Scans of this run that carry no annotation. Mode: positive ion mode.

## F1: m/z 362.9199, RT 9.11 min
| m/z | rel. int. |
|---|---|
| 90.9768 | 91 |
| 105.0714 | 63 |
| 129.9893 | 54 |
| 158.9656 | 100 |
| 160.9661 | 54 |
| 176.1363 | 61 |
| 193.0822 | 66 |
| 197.9756 | 63 |
| 201.8017 | 61 |
| 227.9584 | 69 |
| 249.1540 | 59 |
| 285.3577 | 66 |
| 293.0844 | 54 |
| 305.1720 | 74 |
| 306.2254 | 73 |
| 361.0547 | 62 |
| 361.1633 | 76 |
| 361.2135 | 85 |

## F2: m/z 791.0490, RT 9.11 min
| m/z | rel. int. |
|---|---|
| 226.9539 | 45 |
| 227.9854 | 17 |
| 294.9387 | 17 |
| 411.2376 | 16 |
| 430.9119 | 18 |
| 498.9035 | 18 |
| 566.8958 | 17 |
| 609.5613 | 20 |
| 663.4628 | 17 |
| 721.5798 | 17 |
| 727.5161 | 22 |
| 727.9945 | 30 |
| 771.3469 | 20 |
| 787.6224 | 19 |
| 788.0665 | 19 |
| 789.2653 | 17 |
| 789.5322 | 17 |
| 791.0424 | 100 |

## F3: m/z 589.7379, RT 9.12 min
| m/z | rel. int. |
|---|---|
| 266.9726 | 5 |
| 269.0767 | 4 |
| 275.1743 | 5 |
| 282.9535 | 4 |
| 322.1147 | 5 |
| 362.9187 | 4 |
| 385.0733 | 5 |
| 521.3856 | 4 |
| 541.3831 | 4 |
| 548.5175 | 4 |
| 554.3448 | 5 |
| 570.0632 | 8 |
| 571.0653 | 6 |
| 586.9162 | 4 |
| 587.4337 | 5 |
| 587.5370 | 15 |
| 587.6227 | 4 |
| 589.7358 | 100 |

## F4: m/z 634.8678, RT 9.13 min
| m/z | rel. int. |
|---|---|
| 158.9631 | 56 |
| 159.9706 | 11 |
| 225.1040 | 10 |
| 226.9504 | 100 |
| 265.9562 | 18 |
| 285.1049 | 10 |
| 294.9435 | 13 |
| 321.2445 | 10 |
| 347.2205 | 12 |
| 362.9270 | 26 |
| 363.9176 | 10 |
| 430.9196 | 16 |
| 498.9267 | 14 |
| 517.8637 | 11 |
| 589.3865 | 11 |
| 603.9464 | 10 |
| 632.1011 | 11 |
| 632.4951 | 19 |

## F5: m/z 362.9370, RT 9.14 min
| m/z | rel. int. |
|---|---|
| 90.9803 | 28 |
| 107.0924 | 32 |
| 110.8786 | 33 |
| 158.9624 | 70 |
| 159.9745 | 28 |
| 161.0211 | 23 |
| 161.0943 | 26 |
| 180.8778 | 33 |
| 197.9247 | 30 |
| 226.9497 | 100 |
| 241.7850 | 23 |
| 243.1039 | 27 |
| 289.6994 | 29 |
| 325.2449 | 23 |
| 328.2065 | 27 |
| 360.3701 | 27 |
| 361.1783 | 35 |
| 361.2122 | 30 |

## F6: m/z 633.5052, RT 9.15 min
| m/z | rel. int. |
|---|---|
| 158.9653 | 28 |
| 226.9521 | 100 |
| 228.9537 | 17 |
| 265.9653 | 16 |
| 294.9264 | 19 |
| 317.1760 | 13 |
| 318.1829 | 16 |
| 319.2213 | 12 |
| 347.2243 | 34 |
| 352.6812 | 12 |
| 362.9232 | 47 |
| 364.9294 | 12 |
| 430.9193 | 32 |
| 589.4194 | 15 |
| 613.7349 | 12 |
| 630.4917 | 18 |
| 631.4727 | 33 |
| 633.5047 | 58 |

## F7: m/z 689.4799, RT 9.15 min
| m/z | rel. int. |
|---|---|
| 108.0824 | 9 |
| 198.9553 | 8 |
| 217.9293 | 9 |
| 226.9478 | 24 |
| 268.9660 | 9 |
| 402.2379 | 18 |
| 573.4631 | 10 |
| 606.0204 | 9 |
| 620.5252 | 11 |
| 625.3806 | 12 |
| 648.0989 | 9 |
| 681.1501 | 10 |
| 685.4225 | 9 |
| 685.4905 | 9 |
| 686.4542 | 10 |
| 686.5007 | 18 |
| 687.5132 | 54 |
| 689.4860 | 100 |

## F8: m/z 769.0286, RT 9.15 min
| m/z | rel. int. |
|---|---|
| 158.9614 | 21 |
| 226.9512 | 100 |
| 226.9854 | 13 |
| 362.9254 | 62 |
| 427.1745 | 11 |
| 430.9131 | 51 |
| 497.3250 | 12 |
| 498.8293 | 11 |
| 498.8959 | 22 |
| 566.8878 | 20 |
| 595.4624 | 13 |
| 633.5084 | 11 |
| 634.8825 | 14 |
| 657.0082 | 13 |
| 746.2324 | 12 |
| 766.5765 | 17 |
| 767.0215 | 12 |
| 769.0352 | 94 |

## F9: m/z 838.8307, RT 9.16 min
| m/z | rel. int. |
|---|---|
| 158.9588 | 23 |
| 182.1396 | 18 |
| 226.9521 | 100 |
| 227.9488 | 23 |
| 265.9621 | 17 |
| 362.9258 | 56 |
| 391.9062 | 19 |
| 401.9338 | 17 |
| 430.9111 | 80 |
| 469.9363 | 21 |
| 498.8978 | 21 |
| 566.8787 | 45 |
| 568.8986 | 18 |
| 634.8740 | 27 |
| 702.8651 | 19 |
| 745.1084 | 17 |
| 810.0620 | 17 |
| 836.0847 | 18 |

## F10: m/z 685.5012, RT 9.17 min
| m/z | rel. int. |
|---|---|
| 129.9833 | 10 |
| 158.9673 | 10 |
| 199.1576 | 7 |
| 209.1547 | 8 |
| 219.0581 | 8 |
| 226.9440 | 12 |
| 241.0036 | 8 |
| 276.9586 | 8 |
| 317.1807 | 11 |
| 319.1577 | 8 |
| 401.2302 | 100 |
| 402.2372 | 34 |
| 403.2364 | 19 |
| 429.2855 | 10 |
| 430.2787 | 8 |
| 432.3007 | 8 |
| 683.4824 | 11 |
| 685.5034 | 27 |

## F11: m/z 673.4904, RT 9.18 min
| m/z | rel. int. |
|---|---|
| 129.9860 | 23 |
| 158.9622 | 32 |
| 197.9717 | 25 |
| 226.9505 | 100 |
| 265.9601 | 86 |
| 361.2336 | 72 |
| 362.9239 | 34 |
| 362.9659 | 21 |
| 389.2338 | 25 |
| 401.9334 | 31 |
| 469.9214 | 30 |
| 628.0738 | 22 |
| 669.5221 | 31 |
| 670.4842 | 27 |
| 670.5193 | 72 |
| 671.4802 | 22 |
| 671.4903 | 32 |
| 671.5109 | 58 |

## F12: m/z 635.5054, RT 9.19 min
| m/z | rel. int. |
|---|---|
| 158.9630 | 37 |
| 225.1094 | 12 |
| 226.1034 | 10 |
| 226.9505 | 100 |
| 240.9944 | 9 |
| 265.9574 | 15 |
| 362.9310 | 21 |
| 377.2592 | 10 |
| 395.3717 | 10 |
| 401.9374 | 11 |
| 430.9045 | 19 |
| 498.8943 | 10 |
| 589.4041 | 13 |
| 590.3832 | 12 |
| 631.4932 | 10 |
| 632.5097 | 14 |
| 633.4272 | 11 |
| 633.4979 | 37 |

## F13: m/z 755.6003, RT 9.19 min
| m/z | rel. int. |
|---|---|
| 128.9632 | 16 |
| 129.9883 | 45 |
| 130.9853 | 14 |
| 155.9726 | 16 |
| 158.9618 | 25 |
| 215.0949 | 15 |
| 226.9490 | 22 |
| 265.9662 | 23 |
| 402.2403 | 15 |
| 417.4060 | 16 |
| 443.2603 | 22 |
| 471.3172 | 18 |
| 501.2844 | 15 |
| 711.3817 | 15 |
| 711.5044 | 14 |
| 740.4554 | 15 |
| 743.8410 | 15 |
| 755.6009 | 100 |

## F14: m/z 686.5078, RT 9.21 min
| m/z | rel. int. |
|---|---|
| 120.9906 | 7 |
| 174.7878 | 7 |
| 196.8833 | 7 |
| 226.9526 | 10 |
| 227.9573 | 7 |
| 256.0903 | 7 |
| 265.9636 | 14 |
| 291.1847 | 9 |
| 294.9496 | 7 |
| 361.2338 | 11 |
| 375.2006 | 9 |
| 401.2322 | 100 |
| 402.2347 | 14 |
| 403.2308 | 9 |
| 429.2990 | 7 |
| 431.2795 | 10 |
| 433.2094 | 8 |
| 686.5049 | 24 |

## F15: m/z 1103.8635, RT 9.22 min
| m/z | rel. int. |
|---|---|
| 125.0554 | 11 |
| 149.0776 | 10 |
| 152.0665 | 11 |
| 216.9230 | 18 |
| 226.9508 | 48 |
| 259.0554 | 11 |
| 265.9637 | 23 |
| 277.1683 | 13 |
| 362.9287 | 13 |
| 430.9200 | 13 |
| 469.9858 | 11 |
| 498.8991 | 18 |
| 532.8422 | 10 |
| 566.8812 | 14 |
| 583.4224 | 10 |
| 750.4513 | 11 |
| 766.5679 | 10 |
| 1103.8541 | 100 |

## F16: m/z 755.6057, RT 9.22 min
| m/z | rel. int. |
|---|---|
| 129.9887 | 13 |
| 158.9643 | 19 |
| 226.9488 | 15 |
| 233.0789 | 10 |
| 243.9430 | 13 |
| 265.9754 | 12 |
| 391.2611 | 10 |
| 473.3222 | 9 |
| 497.3316 | 10 |
| 695.3341 | 16 |
| 707.1365 | 11 |
| 711.3833 | 16 |
| 712.3881 | 27 |
| 712.4522 | 14 |
| 725.0252 | 10 |
| 753.5789 | 12 |
| 753.6740 | 9 |
| 755.6062 | 100 |

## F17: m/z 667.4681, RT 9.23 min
| m/z | rel. int. |
|---|---|
| 158.9663 | 13 |
| 184.0211 | 11 |
| 206.1356 | 13 |
| 217.0740 | 13 |
| 226.9545 | 30 |
| 226.9825 | 17 |
| 232.1388 | 13 |
| 311.2955 | 17 |
| 357.1668 | 14 |
| 430.9229 | 29 |
| 453.2482 | 12 |
| 539.8602 | 11 |
| 617.8874 | 13 |
| 628.7294 | 15 |
| 664.4903 | 16 |
| 665.1246 | 13 |
| 665.4579 | 19 |
| 667.4728 | 100 |

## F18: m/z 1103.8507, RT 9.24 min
| m/z | rel. int. |
|---|---|
| 85.8857 | 7 |
| 140.9678 | 7 |
| 226.9503 | 29 |
| 265.9638 | 12 |
| 266.9552 | 7 |
| 319.2032 | 6 |
| 417.9464 | 8 |
| 423.2231 | 6 |
| 430.9179 | 7 |
| 472.7436 | 8 |
| 585.1564 | 6 |
| 605.3322 | 6 |
| 621.9757 | 7 |
| 901.6872 | 6 |
| 1056.6777 | 6 |
| 1099.7781 | 9 |
| 1101.7360 | 7 |
| 1103.8558 | 100 |

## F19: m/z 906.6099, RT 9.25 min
| m/z | rel. int. |
|---|---|
| 188.8206 | 11 |
| 226.9534 | 100 |
| 265.9648 | 21 |
| 294.9324 | 14 |
| 362.9225 | 25 |
| 401.9349 | 14 |
| 430.9140 | 45 |
| 498.8858 | 14 |
| 566.8950 | 12 |
| 634.8639 | 19 |
| 770.8927 | 14 |
| 872.6149 | 62 |
| 873.1230 | 62 |
| 873.6127 | 47 |
| 874.1122 | 29 |
| 902.6708 | 13 |
| 902.6960 | 23 |
| 903.6745 | 17 |

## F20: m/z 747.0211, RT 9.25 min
| m/z | rel. int. |
|---|---|
| 201.9572 | 12 |
| 226.9509 | 18 |
| 265.9688 | 15 |
| 280.1385 | 12 |
| 294.9358 | 13 |
| 379.1240 | 12 |
| 442.1405 | 16 |
| 461.2835 | 12 |
| 643.6739 | 13 |
| 691.9733 | 12 |
| 709.3788 | 100 |
| 710.3881 | 18 |
| 711.3701 | 31 |
| 727.8429 | 12 |
| 728.5244 | 13 |
| 743.5322 | 18 |
| 745.5165 | 50 |
| 747.0130 | 69 |

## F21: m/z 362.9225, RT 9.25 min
| m/z | rel. int. |
|---|---|
| 90.9768 | 22 |
| 105.0510 | 31 |
| 148.0014 | 25 |
| 158.9642 | 100 |
| 158.9886 | 20 |
| 202.0532 | 21 |
| 226.9514 | 61 |
| 228.9532 | 24 |
| 232.8995 | 26 |
| 238.1113 | 20 |
| 265.1389 | 21 |
| 267.1599 | 26 |
| 277.1082 | 20 |
| 282.8708 | 30 |
| 319.2068 | 22 |
| 321.2207 | 26 |
| 346.1295 | 26 |
| 361.2508 | 23 |

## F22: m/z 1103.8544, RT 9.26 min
| m/z | rel. int. |
|---|---|
| 158.9643 | 11 |
| 197.9784 | 12 |
| 226.9524 | 46 |
| 236.1118 | 7 |
| 265.9597 | 12 |
| 304.9812 | 7 |
| 354.0612 | 7 |
| 362.9259 | 9 |
| 415.1986 | 10 |
| 469.9890 | 7 |
| 624.9344 | 7 |
| 634.8735 | 8 |
| 645.8951 | 7 |
| 670.8326 | 7 |
| 770.8484 | 7 |
| 930.1803 | 8 |
| 987.1911 | 8 |
| 1103.8445 | 100 |

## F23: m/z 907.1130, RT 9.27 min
| m/z | rel. int. |
|---|---|
| 158.9636 | 12 |
| 226.9520 | 50 |
| 265.9581 | 19 |
| 294.9399 | 18 |
| 362.9293 | 46 |
| 430.9153 | 40 |
| 498.9069 | 20 |
| 537.9083 | 12 |
| 566.9070 | 17 |
| 567.8962 | 13 |
| 634.4897 | 12 |
| 702.8566 | 18 |
| 770.8575 | 13 |
| 773.4854 | 12 |
| 872.6176 | 77 |
| 873.1198 | 100 |
| 873.6252 | 54 |
| 874.1174 | 23 |

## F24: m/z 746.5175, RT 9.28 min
| m/z | rel. int. |
|---|---|
| 129.9867 | 16 |
| 226.9475 | 17 |
| 287.0159 | 11 |
| 333.2509 | 11 |
| 438.9475 | 12 |
| 472.8947 | 17 |
| 687.4568 | 11 |
| 708.9761 | 16 |
| 709.3756 | 83 |
| 710.3719 | 31 |
| 711.3653 | 13 |
| 716.1843 | 11 |
| 733.2061 | 11 |
| 743.5452 | 23 |
| 743.9869 | 11 |
| 744.0580 | 23 |
| 744.7773 | 17 |
| 746.5170 | 100 |

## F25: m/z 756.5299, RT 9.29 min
| m/z | rel. int. |
|---|---|
| 226.9533 | 12 |
| 265.9613 | 5 |
| 374.7457 | 4 |
| 430.9106 | 6 |
| 498.3327 | 5 |
| 542.0090 | 4 |
| 638.8190 | 4 |
| 667.9716 | 4 |
| 691.5016 | 4 |
| 711.3779 | 11 |
| 724.4943 | 5 |
| 728.1315 | 4 |
| 742.7578 | 4 |
| 752.2693 | 4 |
| 753.5574 | 5 |
| 754.5170 | 5 |
| 754.5629 | 5 |
| 756.5287 | 100 |

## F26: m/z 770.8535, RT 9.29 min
| m/z | rel. int. |
|---|---|
| 158.9639 | 55 |
| 226.9505 | 100 |
| 265.9639 | 28 |
| 294.9414 | 21 |
| 362.9297 | 33 |
| 401.9444 | 19 |
| 430.9103 | 95 |
| 470.9633 | 18 |
| 498.8995 | 39 |
| 653.3190 | 17 |
| 741.0604 | 17 |
| 746.6516 | 16 |
| 746.7711 | 17 |
| 758.5104 | 16 |
| 767.5197 | 22 |
| 767.5758 | 24 |
| 768.5335 | 16 |
| 769.0390 | 35 |

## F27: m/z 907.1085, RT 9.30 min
| m/z | rel. int. |
|---|---|
| 226.9511 | 100 |
| 265.9636 | 26 |
| 294.9359 | 19 |
| 362.9248 | 65 |
| 365.1425 | 20 |
| 430.9148 | 57 |
| 498.8905 | 35 |
| 566.8810 | 32 |
| 605.9037 | 21 |
| 634.8723 | 20 |
| 846.5663 | 16 |
| 872.6163 | 87 |
| 873.1113 | 72 |
| 873.6181 | 67 |
| 874.1140 | 25 |
| 874.6232 | 17 |
| 903.6604 | 21 |
| 905.1473 | 29 |

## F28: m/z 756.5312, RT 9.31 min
| m/z | rel. int. |
|---|---|
| 226.9481 | 9 |
| 362.9211 | 3 |
| 365.1346 | 3 |
| 407.3026 | 3 |
| 469.2643 | 3 |
| 473.2804 | 4 |
| 485.2844 | 3 |
| 592.8908 | 3 |
| 684.1843 | 3 |
| 706.1927 | 3 |
| 712.3745 | 6 |
| 725.0088 | 3 |
| 730.8537 | 3 |
| 753.1578 | 4 |
| 753.5229 | 4 |
| 754.0200 | 7 |
| 754.5782 | 4 |
| 756.5283 | 100 |

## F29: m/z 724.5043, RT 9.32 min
| m/z | rel. int. |
|---|---|
| 226.9469 | 26 |
| 265.9671 | 17 |
| 362.9218 | 17 |
| 418.7754 | 15 |
| 473.2753 | 14 |
| 591.4982 | 24 |
| 645.4495 | 15 |
| 685.4288 | 22 |
| 698.1469 | 15 |
| 706.4991 | 20 |
| 709.4355 | 16 |
| 711.2109 | 15 |
| 721.1457 | 16 |
| 721.5143 | 22 |
| 721.5665 | 19 |
| 721.9728 | 22 |
| 722.5890 | 19 |
| 724.5011 | 100 |

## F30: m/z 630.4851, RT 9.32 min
| m/z | rel. int. |
|---|---|
| 83.9560 | 9 |
| 90.9785 | 9 |
| 105.0732 | 9 |
| 129.9878 | 9 |
| 143.1644 | 11 |
| 156.9895 | 9 |
| 158.9632 | 46 |
| 226.9519 | 17 |
| 226.9867 | 9 |
| 243.9434 | 11 |
| 317.1706 | 100 |
| 318.1778 | 12 |
| 319.1766 | 16 |
| 347.2234 | 13 |
| 348.2294 | 9 |
| 371.2009 | 10 |
| 589.7431 | 10 |
| 630.4896 | 10 |

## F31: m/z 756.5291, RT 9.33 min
| m/z | rel. int. |
|---|---|
| 226.9521 | 6 |
| 265.9612 | 2 |
| 420.2692 | 2 |
| 430.9014 | 2 |
| 430.9303 | 3 |
| 432.2729 | 2 |
| 471.3100 | 2 |
| 692.5789 | 2 |
| 707.8413 | 2 |
| 712.3776 | 2 |
| 724.5020 | 2 |
| 752.6130 | 2 |
| 753.0697 | 2 |
| 753.2631 | 2 |
| 753.9988 | 2 |
| 754.0485 | 2 |
| 754.7694 | 2 |
| 756.5278 | 100 |

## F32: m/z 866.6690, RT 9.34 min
| m/z | rel. int. |
|---|---|
| 151.9676 | 21 |
| 226.9523 | 93 |
| 265.9600 | 47 |
| 284.9907 | 22 |
| 387.2496 | 25 |
| 427.2850 | 23 |
| 430.9033 | 21 |
| 467.7530 | 21 |
| 585.3368 | 25 |
| 719.1277 | 23 |
| 785.5153 | 38 |
| 785.5524 | 21 |
| 799.4846 | 22 |
| 823.2441 | 24 |
| 831.1189 | 21 |
| 836.0734 | 21 |
| 842.5367 | 23 |
| 866.6645 | 100 |

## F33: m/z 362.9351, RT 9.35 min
| m/z | rel. int. |
|---|---|
| 99.8762 | 16 |
| 120.9858 | 17 |
| 129.9831 | 17 |
| 132.0885 | 18 |
| 135.0484 | 23 |
| 158.9623 | 100 |
| 226.9570 | 63 |
| 227.0249 | 15 |
| 228.9554 | 16 |
| 243.1057 | 22 |
| 268.1315 | 23 |
| 295.1192 | 17 |
| 321.3193 | 15 |
| 326.3646 | 16 |
| 360.1963 | 15 |
| 360.2265 | 18 |
| 361.1429 | 19 |
| 361.2372 | 18 |

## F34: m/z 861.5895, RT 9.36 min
| m/z | rel. int. |
|---|---|
| 226.9477 | 15 |
| 251.1400 | 9 |
| 255.9372 | 8 |
| 362.9233 | 10 |
| 492.3054 | 10 |
| 525.9185 | 8 |
| 771.1802 | 8 |
| 792.5964 | 100 |
| 793.6013 | 56 |
| 794.6007 | 11 |
| 795.5888 | 13 |
| 828.5854 | 8 |
| 831.1207 | 10 |
| 857.6636 | 23 |
| 858.5826 | 9 |
| 858.6857 | 14 |
| 859.6269 | 34 |
| 859.7002 | 14 |

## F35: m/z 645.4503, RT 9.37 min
| m/z | rel. int. |
|---|---|
| 158.9664 | 15 |
| 226.9549 | 27 |
| 238.0035 | 13 |
| 304.9792 | 17 |
| 322.0618 | 16 |
| 332.0656 | 13 |
| 332.2577 | 13 |
| 359.2255 | 13 |
| 388.2254 | 13 |
| 412.3657 | 14 |
| 581.4625 | 22 |
| 594.9023 | 13 |
| 642.4754 | 14 |
| 642.5736 | 17 |
| 643.4042 | 13 |
| 643.4658 | 22 |
| 643.9502 | 24 |
| 645.4540 | 100 |

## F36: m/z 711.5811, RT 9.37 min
| m/z | rel. int. |
|---|---|
| 159.1170 | 11 |
| 226.9536 | 18 |
| 236.9841 | 11 |
| 265.9636 | 15 |
| 281.1756 | 10 |
| 298.2845 | 10 |
| 304.9696 | 25 |
| 329.2126 | 11 |
| 339.9566 | 9 |
| 429.2760 | 10 |
| 499.3630 | 10 |
| 552.3813 | 10 |
| 647.5737 | 12 |
| 708.5777 | 12 |
| 709.4930 | 16 |
| 709.5568 | 11 |
| 709.5890 | 16 |
| 711.5757 | 100 |

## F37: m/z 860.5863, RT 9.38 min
| m/z | rel. int. |
|---|---|
| 82.9373 | 5 |
| 226.9569 | 7 |
| 243.2383 | 5 |
| 294.9547 | 6 |
| 302.1647 | 5 |
| 308.6663 | 5 |
| 435.2401 | 5 |
| 545.3699 | 8 |
| 601.1425 | 5 |
| 719.4564 | 5 |
| 792.6002 | 100 |
| 793.6068 | 41 |
| 794.6131 | 9 |
| 795.6114 | 5 |
| 814.6024 | 6 |
| 857.6681 | 12 |
| 858.6135 | 6 |
| 858.6722 | 16 |

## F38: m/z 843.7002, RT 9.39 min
| m/z | rel. int. |
|---|---|
| 129.9853 | 22 |
| 158.9615 | 14 |
| 226.9528 | 21 |
| 234.0664 | 11 |
| 265.9627 | 14 |
| 274.0519 | 10 |
| 433.3455 | 100 |
| 434.3470 | 38 |
| 434.3963 | 12 |
| 435.3568 | 18 |
| 451.3465 | 11 |
| 451.3737 | 17 |
| 749.1440 | 10 |
| 756.5475 | 18 |
| 757.0332 | 11 |
| 757.5405 | 11 |
| 840.6527 | 17 |
| 841.6644 | 15 |

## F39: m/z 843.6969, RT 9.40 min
| m/z | rel. int. |
|---|---|
| 90.9730 | 11 |
| 125.9572 | 11 |
| 158.9649 | 19 |
| 226.9502 | 32 |
| 254.9838 | 11 |
| 294.9458 | 11 |
| 300.9503 | 12 |
| 304.9720 | 20 |
| 337.9251 | 11 |
| 354.2295 | 11 |
| 433.3436 | 100 |
| 434.3452 | 28 |
| 452.3531 | 15 |
| 664.6257 | 15 |
| 757.5143 | 11 |
| 839.6392 | 13 |
| 840.6559 | 22 |
| 841.5593 | 14 |

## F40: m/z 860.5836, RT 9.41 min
| m/z | rel. int. |
|---|---|
| 134.9979 | 13 |
| 158.9582 | 20 |
| 226.9547 | 20 |
| 346.0884 | 13 |
| 401.9435 | 13 |
| 430.2779 | 13 |
| 627.5814 | 13 |
| 718.5036 | 16 |
| 726.5230 | 12 |
| 730.0022 | 12 |
| 762.5905 | 19 |
| 792.5925 | 100 |
| 793.5972 | 41 |
| 794.5965 | 13 |
| 798.1155 | 14 |
| 834.8686 | 13 |
| 840.8199 | 13 |
| 858.6708 | 21 |

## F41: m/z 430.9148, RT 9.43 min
| m/z | rel. int. |
|---|---|
| 90.9748 | 26 |
| 96.9805 | 11 |
| 129.9992 | 14 |
| 157.1042 | 12 |
| 158.9609 | 79 |
| 219.0257 | 11 |
| 226.9504 | 100 |
| 227.9579 | 11 |
| 311.2924 | 18 |
| 322.1580 | 10 |
| 361.1787 | 9 |
| 363.1692 | 11 |
| 363.2260 | 13 |
| 365.1378 | 21 |
| 365.1727 | 10 |
| 415.3074 | 10 |
| 429.2669 | 11 |
| 429.3230 | 16 |

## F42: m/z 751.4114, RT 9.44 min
| m/z | rel. int. |
|---|---|
| 226.9492 | 13 |
| 265.9582 | 12 |
| 272.1977 | 8 |
| 401.9334 | 13 |
| 446.9356 | 9 |
| 696.8080 | 8 |
| 709.3807 | 100 |
| 710.3801 | 70 |
| 711.3807 | 47 |
| 712.3839 | 28 |
| 713.3802 | 9 |
| 714.9704 | 8 |
| 719.5020 | 8 |
| 727.1387 | 8 |
| 747.5306 | 10 |
| 747.5682 | 9 |
| 748.5410 | 15 |
| 749.5470 | 9 |

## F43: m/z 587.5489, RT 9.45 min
| m/z | rel. int. |
|---|---|
| 155.0722 | 25 |
| 158.9665 | 20 |
| 190.9026 | 23 |
| 245.0739 | 27 |
| 284.8503 | 23 |
| 287.1657 | 22 |
| 313.0230 | 20 |
| 333.1970 | 36 |
| 333.2528 | 23 |
| 431.3027 | 19 |
| 517.3669 | 22 |
| 525.4489 | 22 |
| 545.2820 | 22 |
| 564.7120 | 24 |
| 565.1137 | 19 |
| 585.4317 | 23 |
| 585.5547 | 21 |
| 587.5509 | 100 |

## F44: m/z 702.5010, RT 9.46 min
| m/z | rel. int. |
|---|---|
| 158.9652 | 14 |
| 226.9517 | 100 |
| 227.9588 | 11 |
| 264.9766 | 7 |
| 265.9670 | 16 |
| 294.9408 | 15 |
| 317.9037 | 7 |
| 362.9316 | 31 |
| 362.9775 | 8 |
| 401.2260 | 10 |
| 430.9161 | 64 |
| 498.8967 | 8 |
| 566.8810 | 10 |
| 677.4504 | 8 |
| 687.8304 | 8 |
| 699.8033 | 8 |
| 700.4980 | 8 |
| 702.4905 | 34 |

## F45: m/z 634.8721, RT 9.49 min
| m/z | rel. int. |
|---|---|
| 100.8587 | 6 |
| 158.9633 | 27 |
| 225.1093 | 6 |
| 226.9520 | 100 |
| 227.9525 | 8 |
| 265.9619 | 7 |
| 266.9812 | 6 |
| 294.9402 | 10 |
| 311.2834 | 6 |
| 348.2191 | 6 |
| 362.9247 | 39 |
| 365.1393 | 8 |
| 430.9146 | 12 |
| 561.3867 | 6 |
| 587.9882 | 6 |
| 605.9047 | 6 |
| 609.3945 | 6 |
| 616.9081 | 7 |

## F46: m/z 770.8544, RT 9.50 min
| m/z | rel. int. |
|---|---|
| 128.9497 | 7 |
| 158.9649 | 41 |
| 175.0324 | 7 |
| 216.9214 | 9 |
| 226.9534 | 100 |
| 262.2531 | 45 |
| 263.2559 | 16 |
| 294.9359 | 9 |
| 349.2069 | 7 |
| 362.9305 | 28 |
| 377.3259 | 8 |
| 430.9167 | 15 |
| 431.9054 | 7 |
| 445.2484 | 7 |
| 574.5414 | 7 |
| 719.7493 | 7 |
| 726.1811 | 7 |
| 769.1785 | 7 |

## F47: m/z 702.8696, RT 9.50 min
| m/z | rel. int. |
|---|---|
| 90.9744 | 10 |
| 129.9904 | 16 |
| 156.9476 | 10 |
| 158.9649 | 73 |
| 159.1223 | 10 |
| 159.9712 | 8 |
| 215.2582 | 11 |
| 225.1034 | 8 |
| 226.9518 | 100 |
| 294.9342 | 21 |
| 359.8809 | 8 |
| 362.9272 | 11 |
| 634.9662 | 8 |
| 637.4438 | 8 |
| 659.8062 | 8 |
| 667.2637 | 8 |
| 677.4570 | 8 |
| 681.0432 | 9 |

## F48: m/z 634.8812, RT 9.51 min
| m/z | rel. int. |
|---|---|
| 97.9170 | 12 |
| 129.9850 | 11 |
| 148.1055 | 10 |
| 158.9638 | 65 |
| 159.9712 | 12 |
| 226.9541 | 100 |
| 299.0755 | 10 |
| 301.2147 | 11 |
| 307.1692 | 10 |
| 311.2812 | 11 |
| 311.3057 | 11 |
| 366.1394 | 10 |
| 391.2999 | 11 |
| 419.1140 | 15 |
| 589.7350 | 17 |
| 590.0570 | 10 |
| 617.1503 | 14 |
| 632.4584 | 10 |

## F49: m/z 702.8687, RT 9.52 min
| m/z | rel. int. |
|---|---|
| 79.8907 | 7 |
| 129.9843 | 7 |
| 158.9634 | 56 |
| 199.9713 | 8 |
| 226.9512 | 100 |
| 228.9513 | 8 |
| 230.9792 | 8 |
| 349.1951 | 9 |
| 362.9220 | 21 |
| 391.2546 | 8 |
| 417.1819 | 7 |
| 430.9126 | 8 |
| 636.4540 | 7 |
| 659.1003 | 7 |
| 699.5156 | 10 |
| 699.5563 | 7 |
| 700.5507 | 7 |
| 700.7875 | 8 |

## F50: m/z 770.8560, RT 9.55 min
| m/z | rel. int. |
|---|---|
| 94.0694 | 5 |
| 158.9633 | 15 |
| 223.1710 | 5 |
| 226.9519 | 100 |
| 227.9556 | 5 |
| 262.2558 | 6 |
| 294.9391 | 13 |
| 362.9256 | 35 |
| 363.9339 | 9 |
| 430.9149 | 22 |
| 485.3023 | 5 |
| 498.9047 | 14 |
| 566.8912 | 10 |
| 567.8777 | 5 |
| 617.3023 | 5 |
| 634.8729 | 8 |
| 753.5969 | 5 |
| 769.2047 | 6 |

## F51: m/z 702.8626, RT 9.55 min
| m/z | rel. int. |
|---|---|
| 90.9752 | 13 |
| 158.9646 | 65 |
| 161.0517 | 6 |
| 164.9178 | 6 |
| 180.9691 | 6 |
| 226.9026 | 6 |
| 226.9528 | 100 |
| 337.0629 | 6 |
| 355.2105 | 6 |
| 362.9290 | 38 |
| 369.1545 | 6 |
| 392.3225 | 6 |
| 430.9197 | 9 |
| 569.3239 | 6 |
| 629.7898 | 6 |
| 646.4606 | 7 |
| 677.8233 | 6 |
| 701.1455 | 6 |

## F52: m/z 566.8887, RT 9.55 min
| m/z | rel. int. |
|---|---|
| 67.0323 | 10 |
| 90.9837 | 9 |
| 112.0797 | 13 |
| 158.9628 | 42 |
| 162.9422 | 10 |
| 184.9766 | 10 |
| 187.8625 | 13 |
| 188.0015 | 12 |
| 226.9508 | 100 |
| 227.0249 | 10 |
| 228.9559 | 9 |
| 230.9278 | 17 |
| 252.8766 | 16 |
| 302.2158 | 10 |
| 310.3173 | 9 |
| 311.0596 | 9 |
| 362.9283 | 17 |
| 377.2248 | 9 |

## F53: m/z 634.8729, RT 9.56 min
| m/z | rel. int. |
|---|---|
| 87.0634 | 8 |
| 123.8836 | 8 |
| 155.1564 | 8 |
| 158.9640 | 37 |
| 186.8908 | 7 |
| 215.7950 | 7 |
| 220.0748 | 7 |
| 226.9521 | 100 |
| 228.9518 | 8 |
| 257.1506 | 7 |
| 294.9409 | 11 |
| 307.1826 | 8 |
| 312.3164 | 8 |
| 328.3981 | 7 |
| 362.9614 | 8 |
| 567.2809 | 9 |
| 590.0624 | 15 |
| 599.8400 | 9 |

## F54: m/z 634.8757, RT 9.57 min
| m/z | rel. int. |
|---|---|
| 74.9210 | 7 |
| 90.9800 | 9 |
| 120.9923 | 8 |
| 129.9831 | 7 |
| 152.0804 | 8 |
| 158.9631 | 100 |
| 188.0338 | 8 |
| 226.9521 | 94 |
| 243.9541 | 9 |
| 281.1201 | 7 |
| 320.8989 | 7 |
| 323.2076 | 7 |
| 348.2122 | 7 |
| 358.3044 | 9 |
| 362.9281 | 34 |
| 430.9250 | 10 |
| 590.4138 | 10 |
| 608.4012 | 8 |

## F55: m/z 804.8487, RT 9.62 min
| m/z | rel. int. |
|---|---|
| 158.9644 | 29 |
| 226.9518 | 100 |
| 265.9630 | 9 |
| 294.9485 | 9 |
| 362.9264 | 78 |
| 362.9951 | 11 |
| 363.9288 | 14 |
| 430.9154 | 56 |
| 431.9240 | 10 |
| 432.9228 | 12 |
| 469.9308 | 9 |
| 498.9011 | 32 |
| 499.9158 | 9 |
| 566.8815 | 47 |
| 634.8693 | 27 |
| 702.8593 | 16 |
| 770.8644 | 13 |
| 800.3807 | 8 |

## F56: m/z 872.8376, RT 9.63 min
| m/z | rel. int. |
|---|---|
| 158.9628 | 22 |
| 226.9521 | 100 |
| 227.9512 | 19 |
| 265.9579 | 16 |
| 294.9372 | 16 |
| 362.9282 | 52 |
| 363.9343 | 12 |
| 401.9371 | 8 |
| 430.9133 | 70 |
| 431.9151 | 12 |
| 469.9201 | 9 |
| 498.9048 | 21 |
| 566.8916 | 24 |
| 634.8779 | 28 |
| 673.8784 | 10 |
| 702.8637 | 26 |
| 770.8481 | 16 |
| 838.8403 | 16 |

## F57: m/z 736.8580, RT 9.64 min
| m/z | rel. int. |
|---|---|
| 158.9626 | 23 |
| 159.9624 | 6 |
| 226.9523 | 100 |
| 258.8975 | 6 |
| 294.9408 | 16 |
| 294.9922 | 7 |
| 362.9258 | 50 |
| 405.2265 | 5 |
| 430.9140 | 39 |
| 431.9236 | 5 |
| 498.7140 | 6 |
| 498.8948 | 14 |
| 499.9167 | 7 |
| 501.2171 | 5 |
| 566.8953 | 18 |
| 634.8870 | 20 |
| 702.8585 | 10 |
| 716.5448 | 6 |

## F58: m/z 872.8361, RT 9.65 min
| m/z | rel. int. |
|---|---|
| 61.0647 | 10 |
| 87.9580 | 10 |
| 158.9665 | 25 |
| 193.9171 | 9 |
| 226.9519 | 100 |
| 294.9377 | 11 |
| 362.9268 | 65 |
| 365.1308 | 11 |
| 430.9160 | 56 |
| 498.8987 | 23 |
| 566.8893 | 27 |
| 634.8723 | 23 |
| 702.8569 | 22 |
| 770.8534 | 19 |
| 838.8155 | 11 |
| 838.9171 | 12 |
| 841.5626 | 11 |
| 870.6180 | 10 |

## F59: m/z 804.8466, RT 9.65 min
| m/z | rel. int. |
|---|---|
| 158.9651 | 16 |
| 226.9516 | 100 |
| 265.9619 | 9 |
| 294.9368 | 14 |
| 337.0552 | 6 |
| 362.9261 | 47 |
| 363.9272 | 9 |
| 367.1435 | 6 |
| 430.9123 | 39 |
| 430.9845 | 8 |
| 498.8995 | 24 |
| 533.2209 | 7 |
| 566.8972 | 14 |
| 634.8771 | 13 |
| 702.8547 | 15 |
| 718.3663 | 6 |
| 748.8911 | 8 |
| 770.8402 | 9 |

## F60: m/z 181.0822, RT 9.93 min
| m/z | rel. int. |
|---|---|
| 61.9551 | 11 |
| 97.9669 | 100 |
| 98.9603 | 7 |
| 98.9741 | 8 |
| 99.0453 | 7 |
| 100.9341 | 9 |
| 111.9611 | 8 |
| 113.9600 | 17 |
| 115.9370 | 7 |
| 123.9631 | 8 |
| 128.9411 | 7 |
| 130.9660 | 10 |
| 131.9720 | 8 |
| 139.9775 | 7 |
| 140.9484 | 7 |
| 141.9583 | 7 |
| 159.9638 | 7 |
| 173.9260 | 7 |

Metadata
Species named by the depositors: Homo sapiens
Mass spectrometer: maXis
Study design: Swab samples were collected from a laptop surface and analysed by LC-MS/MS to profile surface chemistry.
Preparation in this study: Swabs of laptop surface extracted and analysed by LC-MS/MS on a Bruker maXis instrument.
Setting: laptop surface
Material: laptop surface swab
Dataset: laptop v3
Tags: Laptop
Repository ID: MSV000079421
